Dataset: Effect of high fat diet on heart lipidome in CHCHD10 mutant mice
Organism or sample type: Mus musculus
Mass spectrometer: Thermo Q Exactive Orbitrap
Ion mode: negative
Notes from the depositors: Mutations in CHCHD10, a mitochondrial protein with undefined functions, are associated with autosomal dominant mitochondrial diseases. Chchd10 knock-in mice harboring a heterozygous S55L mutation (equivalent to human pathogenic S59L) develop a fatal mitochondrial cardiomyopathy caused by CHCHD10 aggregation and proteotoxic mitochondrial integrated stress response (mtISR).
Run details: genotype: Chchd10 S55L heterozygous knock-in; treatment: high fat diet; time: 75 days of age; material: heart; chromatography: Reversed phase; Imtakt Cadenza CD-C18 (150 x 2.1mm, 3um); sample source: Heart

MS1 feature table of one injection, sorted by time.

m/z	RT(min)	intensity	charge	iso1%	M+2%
829.661	17.09	3.0e5	-	-	-
931.545	17.09	7.4e4	-	-	-
1559.052	17.11	1.5e5	-	-	-
207.397	17.11	8.2e4	-	-	-
725.513	17.14	2.8e5	1	58	-
207.147	17.14	2.2e5	-	-	-
958.533	17.14	1.9e5	1	60	-
827.946	17.14	9.9e4	-	-	-
747.572	17.16	5.4e5	-	-	-
913.547	17.16	2.0e5	-	-	-
964.551	17.16	1.9e5	1	65	-
822.565	17.16	1.7e5	-	-	-
774.586	17.16	1.3e5	-	-	-
894.547	17.16	1.3e5	-	-	-
1015.511	17.16	1.1e5	-	-	-
740.548	17.16	7.0e4	-	-	-
831.500	17.16	6.7e4	-	-	-
873.549	17.18	2.9e5	1	54	-
930.540	17.18	1.9e5	-	-	-
880.550	17.18	1.4e5	-	-	-
878.518	17.18	8.5e4	-	-	-
299.259	17.18	7.2e4	-	-	-
840.577	17.20	2.9e5	1	62	-
858.524	17.20	2.5e5	1	56	-
752.524	17.20	1.2e5	-	-	-
1566.964	17.20	9.6e4	-	-	-
294.179	17.20	6.9e4	-	-	-
1537.048	17.22	8.3e4	-	-	-
1522.085	17.24	5.1e5	1	107	-
817.570	17.24	2.2e5	-	-	-
766.572	17.24	1.3e5	-	-	-
1525.093	17.24	9.5e4	-	-	-
602.892	17.24	7.9e4	-	-	-
688.493	17.26	4.5e5	1	38	-
1496.068	17.26	3.6e5	1	92	67
1529.043	17.26	2.0e5	-	-	-
748.564	17.26	1.9e5	-	-	-
822.471	17.26	1.6e5	-	-	-
1443.091	17.26	1.5e5	-	-	-
1501.007	17.26	1.5e5	-	-	-
1551.036	17.26	1.4e5	-	-	-
1488.034	17.26	1.2e5	-	-	-
1426.842	17.26	9.7e4	-	-	-
561.489	17.26	9.3e4	-	-	-
925.441	17.26	8.7e4	-	-	-
823.486	17.28	2.6e5	1	42	-
808.551	17.28	2.4e5	1	47	-
874.482	17.28	2.0e5	1	56	-
868.465	17.28	1.8e5	1	63	-
689.558	17.28	1.8e5	-	-	-
974.513	17.28	9.3e4	-	-	-
1544.092	17.28	7.9e4	1	150	-
741.549	17.28	5.1e4	-	-	-
904.569	17.30	3.2e5	1	66	-
1526.036	17.30	3.2e5	1	114	83
801.504	17.30	3.0e5	-	-	-
708.498	17.30	2.7e5	1	58	-
895.576	17.30	1.7e5	-	-	-
823.550	17.30	1.1e5	-	-	-
1520.067	17.30	8.8e4	-	-	-
1564.059	17.30	6.5e4	-	-	-
966.515	17.32	1.4e5	-	-	-
634.881	17.32	1.0e5	-	-	-
869.566	17.34	5.6e5	1	44	-
1557.101	17.34	2.3e5	-	-	-
843.551	17.34	2.2e5	-	-	-
1571.102	17.34	1.5e5	-	-	-
1513.047	17.34	1.4e5	-	-	-
1576.127	17.34	9.6e4	-	-	-
844.549	17.36	2.4e5	-	-	-
761.553	17.36	1.8e5	-	-	-
1539.060	17.36	1.8e5	1	96	-
904.609	17.36	1.8e5	1	59	-
1366.977	17.36	1.6e5	-	-	-
777.553	17.36	1.3e5	-	-	-
734.537	17.36	1.2e5	-	-	-
1491.112	17.36	1.2e5	-	-	-
946.579	17.36	9.6e4	-	-	-
213.147	17.36	4.9e4	-	-	-
1552.052	17.38	3.8e5	1	103	62
561.523	17.38	3.1e5	1	54	-
848.485	17.38	2.2e5	-	-	-
894.481	17.38	2.1e5	1	65	-
696.498	17.38	2.0e5	-	-	-
900.498	17.38	1.4e5	-	-	-
776.519	17.38	1.4e5	-	-	-
900.571	17.38	1.2e5	-	-	-
764.411	17.38	1.1e5	-	-	-
951.457	17.38	9.9e4	-	-	-
842.549	17.39	3.5e5	-	-	-
827.520	17.39	2.6e5	-	-	-
958.517	17.39	2.4e5	2	106	-
551.493	17.39	5.6e4	-	-	-
769.558	17.41	2.4e5	-	-	-
951.608	17.41	1.7e5	-	-	-
737.585	17.41	1.7e5	-	-	-
862.504	17.41	1.3e5	-	-	-
734.511	17.41	1.2e5	-	-	-
936.537	17.41	6.3e4	-	-	-
1517.128	17.43	4.5e5	1	93	35
